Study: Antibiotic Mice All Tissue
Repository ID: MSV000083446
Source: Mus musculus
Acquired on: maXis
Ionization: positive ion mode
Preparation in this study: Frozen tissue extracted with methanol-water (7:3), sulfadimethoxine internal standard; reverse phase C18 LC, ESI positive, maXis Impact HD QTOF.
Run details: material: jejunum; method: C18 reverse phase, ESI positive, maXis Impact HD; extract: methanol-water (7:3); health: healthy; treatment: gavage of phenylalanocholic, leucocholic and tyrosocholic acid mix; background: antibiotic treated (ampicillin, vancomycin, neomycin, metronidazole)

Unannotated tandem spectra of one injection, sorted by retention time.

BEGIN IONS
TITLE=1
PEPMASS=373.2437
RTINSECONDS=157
84.0443 23
86.0972 61
88.0418 11
96.0823 8
102.0531 11
110.0247 8
116.0712 13
127.0889 8
129.0647 7
129.1030 14
130.0508 100
131.0524 9
131.0755 7
131.1151 8
132.1000 8
136.0411 6
141.0675 16
143.1209 21
147.0749 58
152.1002 6
167.0490 9
167.1232 7
175.1090 8
183.0768 11
185.1715 8
189.1277 6
199.1755 14
201.1244 10
203.0986 8
212.1032 10
215.1373 8
235.1145 7
249.1025 9
258.1470 6
260.1584 8
279.1403 11
END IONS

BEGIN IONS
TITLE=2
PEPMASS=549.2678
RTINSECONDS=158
129.0633 6
129.0996 7
130.0504 7
133.0604 7
136.0767 39
137.0793 6
141.1036 6
143.1228 6
147.0766 44
172.0735 7
173.0925 20
173.1290 18
185.0917 6
186.0836 11
187.0722 9
187.1086 15
187.1415 8
189.0856 14
197.1238 9
201.0804 8
201.1204 15
203.0997 7
213.0892 8
215.1403 9
217.0771 17
219.0760 8
227.1101 8
228.1309 6
229.1225 7
230.1258 6
231.0985 8
233.1294 8
243.1319 9
244.1289 100
245.1316 16
258.1086 6
END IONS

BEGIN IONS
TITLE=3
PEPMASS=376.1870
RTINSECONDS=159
84.0456 10
86.0989 9
87.1020 6
96.0471 9
98.0639 15
98.0848 5
102.0584 9
104.0552 6
110.0710 6
112.0492 7
113.0761 5
129.1067 5
130.0501 13
131.0508 6
132.0955 5
136.0743 22
141.0699 5
141.1382 5
143.1169 6
150.0608 9
155.0824 7
159.0742 8
165.0591 8
167.0795 6
167.1195 6
181.0618 8
182.0787 20
189.1204 7
201.1256 5
213.0813 7
213.1265 6
233.1324 6
234.1339 5
279.1342 100
280.1368 27
376.1888 7
END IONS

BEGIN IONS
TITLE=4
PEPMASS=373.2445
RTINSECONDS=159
84.0441 12
86.0984 14
87.1037 6
98.0265 5
98.0611 13
101.0739 5
110.0747 13
116.0748 9
126.0550 6
129.0667 5
129.1045 9
130.0495 46
131.0825 4
132.1065 5
136.0773 9
147.0809 24
147.1178 6
156.1251 4
157.0720 4
166.0938 5
173.0965 5
175.1134 7
182.0755 10
185.1624 6
189.1238 11
192.0738 9
195.1117 17
199.1805 9
203.1073 9
227.1747 5
233.1205 4
260.1644 9
264.1355 5
279.1323 100
315.0495 4
355.2065 6
END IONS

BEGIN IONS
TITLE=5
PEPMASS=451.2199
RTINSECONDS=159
84.0459 36
86.0981 20
101.0719 23
102.0552 71
110.0682 14
116.0730 56
129.0636 18
130.0493 19
132.1042 78
136.0763 75
140.0691 15
141.1027 14
143.0836 52
145.0981 23
147.0849 18
159.0782 13
161.0951 36
167.0769 15
171.0784 100
172.0805 23
173.0859 13
182.0813 13
185.0910 19
190.0864 14
197.1304 53
198.1300 14
203.1086 31
204.0889 14
213.0892 17
213.1252 17
215.1393 15
217.0968 17
243.1347 43
244.1435 14
279.1340 73
280.1377 29
END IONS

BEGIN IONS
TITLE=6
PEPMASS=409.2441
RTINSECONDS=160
98.0609 17
120.0822 6
126.0553 18
136.0763 4
141.0641 3
167.1218 7
169.1335 4
181.0576 4
195.1124 7
213.1243 7
215.1388 100
216.1434 10
312.1917 27
313.1926 6
END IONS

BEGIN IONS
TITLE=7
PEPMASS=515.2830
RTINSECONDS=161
86.1010 14
116.0722 25
129.0670 22
147.0754 10
157.0967 18
157.1335 55
169.0958 20
171.0755 14
173.0940 14
185.1283 61
186.0885 19
187.1069 100
187.1448 41
188.1060 18
195.0794 31
196.0587 36
197.1287 41
201.1245 20
211.1215 10
212.1035 18
213.0858 34
215.1005 11
215.1379 34
216.0958 40
225.0850 18
229.1257 10
230.1174 15
239.1088 12
240.1027 14
267.0957 21
268.1646 26
284.0869 12
284.1204 10
286.1743 14
337.1896 13
382.2108 14
END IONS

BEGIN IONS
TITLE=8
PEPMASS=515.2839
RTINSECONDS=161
86.0984 13
116.0725 16
129.0650 12
141.0660 9
147.0775 12
157.1331 58
169.0954 9
171.0758 15
185.1284 46
186.1278 15
187.1079 100
187.1445 56
188.1034 15
195.0771 19
196.0618 43
197.1290 32
198.0876 16
198.1264 12
199.0728 16
201.1255 10
212.1018 19
213.0873 21
215.1375 31
216.0972 52
225.0867 11
230.1144 22
240.1002 8
240.1671 9
244.1279 19
267.0979 26
268.1650 33
284.1202 12
286.1744 10
301.1484 8
314.1367 12
382.2093 9
END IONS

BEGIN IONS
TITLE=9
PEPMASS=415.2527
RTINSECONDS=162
84.0802 9
86.0965 21
101.0720 8
116.0706 24
120.0832 9
127.0859 13
129.0664 9
129.1032 8
130.0456 11
141.0660 23
141.1023 8
143.0826 9
147.0825 16
155.0844 20
166.0855 11
167.0815 10
169.0639 9
171.0740 18
173.0900 13
183.1107 14
183.1456 15
184.1500 10
185.0902 8
185.1644 27
186.0917 12
187.1098 11
187.1454 24
195.0758 9
196.0626 21
197.0599 8
200.1005 10
203.1030 100
204.1045 23
217.1209 8
229.1580 27
230.1532 8
END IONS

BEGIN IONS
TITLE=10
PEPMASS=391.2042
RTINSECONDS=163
86.0978 9
110.0712 14
120.0815 19
122.0607 6
130.0497 15
132.1042 14
136.0444 7
141.1015 7
147.0771 28
150.0923 6
155.0827 6
156.0635 7
156.0783 6
164.0860 6
164.1066 16
172.1187 6
173.1283 8
180.1065 7
185.0928 6
187.1114 6
188.0716 6
194.1190 7
196.0621 6
197.1246 11
201.1241 7
212.1254 21
216.1195 9
217.1370 9
227.1071 10
230.1387 100
231.1436 6
243.1275 6
244.1264 33
245.1346 7
307.1673 20
355.1870 12
END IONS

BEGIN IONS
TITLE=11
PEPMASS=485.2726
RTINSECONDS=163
84.0455 20
86.0966 27
102.0572 23
120.0820 18
128.0847 16
129.0660 67
130.0499 47
143.1208 17
146.0930 32
147.0782 94
149.0739 11
155.0800 15
157.0981 62
157.1336 21
167.0825 16
169.0969 15
171.1091 21
181.0974 12
185.0546 12
186.0851 12
187.1093 28
195.0778 12
199.1097 18
201.1249 16
211.1159 36
215.1344 18
217.1202 13
227.1008 13
228.1345 33
229.1543 100
239.1144 12
240.0955 20
241.0826 12
242.1493 12
244.1328 48
261.1302 14
END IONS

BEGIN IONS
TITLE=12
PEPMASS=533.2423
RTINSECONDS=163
86.0984 22
116.0716 27
129.0640 19
141.1026 100
142.1054 16
143.0843 52
143.1154 35
147.0758 17
150.0608 19
161.0929 16
169.0967 93
171.0770 54
171.1112 31
173.0927 31
181.0977 25
185.0907 16
187.0697 17
187.1085 36
187.1443 28
188.1033 32
189.0883 26
198.0858 20
199.1070 18
201.1257 33
203.1046 16
209.0963 20
213.0883 23
216.1012 27
217.0832 22
217.1114 16
221.0953 28
230.1128 19
245.0767 17
262.1021 19
318.1480 69
319.1572 18
END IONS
